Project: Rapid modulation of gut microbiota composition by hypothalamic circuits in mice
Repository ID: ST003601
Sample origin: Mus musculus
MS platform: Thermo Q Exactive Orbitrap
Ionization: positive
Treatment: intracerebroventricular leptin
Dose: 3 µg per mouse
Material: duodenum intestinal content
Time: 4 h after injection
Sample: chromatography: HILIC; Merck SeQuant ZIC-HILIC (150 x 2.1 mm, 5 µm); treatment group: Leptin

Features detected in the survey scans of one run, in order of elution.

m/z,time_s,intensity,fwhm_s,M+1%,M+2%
160.097,680,2.3e5,22,-,-
120.071,680,1.8e5,28,-,-
462.219,680,1.7e5,16,-,-
62.060,683,1.5e6,22,-,-
407.228,683,7.1e5,22,-,-
67.042,683,6.2e5,25,-,-
83.058,683,5.3e5,45,-,-
205.118,683,5.0e5,10,-,-
182.985,683,4.9e5,45,-,-
345.188,683,3.0e5,10,-,-
245.135,683,2.6e5,16,-,-
148.042,683,2.0e5,13,-,-
121.084,683,2.0e5,25,-,-
83.081,683,1.9e5,10,-,-
115.070,687,1.1e6,16,-,-
72.081,687,1.1e6,13,-,-
86.096,687,8.1e5,67,-,-
92.016,687,5.8e5,10,-,-
129.105,687,1.5e5,22,-,-
184.073,687,6.8e4,19,-,-
188.128,690,3.3e5,19,-,-
270.145,690,2.8e5,28,-,-
341.182,690,1.7e5,13,-,-
118.082,690,7.7e4,67,-,-
171.076,693,3.9e5,19,-,-
194.102,693,1.4e5,16,-,-
442.230,693,1.1e5,13,-,-
115.070,696,1.2e6,13,-,-
214.006,696,7.7e5,13,-,-
129.066,696,4.2e5,16,-,-
133.032,696,3.0e5,58,-,-
64.018,699,8.7e5,10,-,-
370.052,699,8.6e5,13,-,-
64.014,699,8.2e5,22,-,-
392.034,699,6.4e5,10,-,-
134.019,699,6.0e5,13,-,-
122.071,699,3.7e5,19,-,-
105.072,699,3.4e5,22,-,-
460.021,699,3.3e5,10,-,-
144.048,699,1.7e5,16,-,-
173.043,699,1.4e5,16,-,-
217.105,699,1.2e5,32,-,-
155.069,699,4.6e4,22,-,-
181.134,699,3.9e4,19,-,-
240.967,703,1.6e6,13,-,-
199.991,703,1.3e6,13,-,-
308.954,703,1.2e6,13,-,-
106.039,703,9.5e5,16,-,-
65.013,703,6.7e5,16,-,-
64.018,703,4.5e5,13,-,-
64.002,703,3.7e5,13,-,-
82.026,703,2.4e5,16,-,-
135.003,703,1.8e5,19,-,-
176.066,703,1.5e5,16,-,-
175.954,703,8.4e4,19,-,-
122.082,703,6.7e4,38,-,-
107.060,703,6.6e4,158,-,-
175.111,703,6.3e4,19,-,-
231.170,706,1.2e6,13,-,-
76.039,706,7.4e5,35,-,-
105.038,706,2.7e5,13,-,-
122.059,706,6.6e4,32,-,-
230.096,709,8.7e5,13,-,-
169.058,709,6.3e5,10,-,-
90.974,709,3.2e5,13,-,-
114.062,709,3.1e5,45,-,-
177.102,709,2.8e5,61,-,-
347.025,709,2.5e5,10,-,-
164.092,709,2.4e5,38,-,-
325.043,709,2.2e5,16,-,-
150.076,709,2.0e5,16,-,-
83.081,709,1.6e5,19,-,-
178.993,709,8.7e4,22,-,-
132.142,709,7.2e4,51,-,-
180.087,709,6.9e4,48,-,-
148.993,709,5.0e4,13,-,-
62.060,712,9.2e5,35,-,-
97.076,712,6.9e4,196,-,-
101.071,712,6.5e4,254,-,-
409.314,712,5.0e4,100,-,-
117.066,715,1.7e6,16,-,-
204.123,715,8.3e5,13,-,-
160.133,715,6.7e5,13,-,-
140.068,715,5.3e5,19,-,-
120.102,715,4.0e5,29,-,-
146.118,715,2.6e5,13,-,-
77.036,715,2.6e5,19,-,-
114.070,715,2.2e5,51,-,-
759.571,715,6.7e4,29,-,-
118.090,715,6.2e4,13,-,-
195.088,715,5.6e4,93,-,-
191.103,719,6.0e5,19,-,-
166.053,719,5.1e5,13,-,-
132.066,719,3.7e5,16,-,-
146.165,719,3.3e5,35,-,-
76.057,719,2.2e5,19,-,-
173.078,719,1.9e5,74,-,-
112.087,719,1.6e5,26,-,-
440.337,719,1.3e5,161,-,-
130.109,719,1.1e5,119,-,-
